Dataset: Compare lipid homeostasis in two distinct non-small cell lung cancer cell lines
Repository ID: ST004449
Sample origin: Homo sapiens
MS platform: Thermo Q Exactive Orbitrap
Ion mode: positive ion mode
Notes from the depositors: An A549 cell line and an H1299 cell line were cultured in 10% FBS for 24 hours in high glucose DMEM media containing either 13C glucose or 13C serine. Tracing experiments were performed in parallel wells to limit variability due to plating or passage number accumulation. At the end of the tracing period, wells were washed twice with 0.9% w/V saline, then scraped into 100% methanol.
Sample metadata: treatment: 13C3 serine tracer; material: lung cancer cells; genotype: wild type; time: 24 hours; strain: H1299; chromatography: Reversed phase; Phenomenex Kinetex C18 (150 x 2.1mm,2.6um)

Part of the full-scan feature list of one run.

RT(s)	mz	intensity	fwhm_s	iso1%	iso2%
55	299.0769	1.6e6	60	-	-
86	308.0908	2.1e7	6	16	-
86	310.0970	1.3e7	7	9	4
86	595.1912	6.3e6	6	23	4
88	450.1271	1.7e6	6	15	5
89	270.0639	2.6e6	6	9	4
89	433.1383	4.5e6	8	18	3
90	330.0726	6.0e6	9	18	-
90	291.1183	5.0e6	9	11	-
90	332.0792	3.6e6	9	-	-
90	273.1078	1.7e6	8	14	-
90	309.1288	2.3e7	8	12	1
90	310.0564	2.3e6	14	9	4
90	331.1108	2.1e6	18	12	-
91	258.1099	7.6e7	9	9	1
91	352.0545	2.5e6	10	21	5
91	354.0612	1.5e6	8	10	-
91	455.1203	2.2e6	13	-	-
91	376.0433	1.7e6	22	-	-
92	374.0367	2.6e6	23	18	-
93	332.0384	2.3e6	25	-	-
93	262.1282	1.9e6	11	15	-
93	271.9646	2.3e6	21	-	-
93	280.1384	2.0e6	9	11	-
94	430.6963	2.1e6	10	-	-
94	432.6934	1.9e6	10	-	-
94	314.7790	1.6e6	12	-	-
94	374.7347	1.5e6	11	-	-
94	254.8237	2.5e6	14	-	-
94	258.8175	1.9e6	12	-	-
95	256.8209	3.5e6	14	-	-
95	294.1544	2.7e6	10	14	-
95	365.1052	2.4e6	28	14	-
95	372.7377	1.9e6	11	-	-
95	276.1440	2.1e6	10	14	-
100	420.8266	1.8e6	17	-	-
100	386.9125	1.7e6	24	-	-
102	442.8741	2.7e6	21	-	-
102	383.1158	4.5e6	23	13	-
102	384.9155	2.7e6	24	-	-
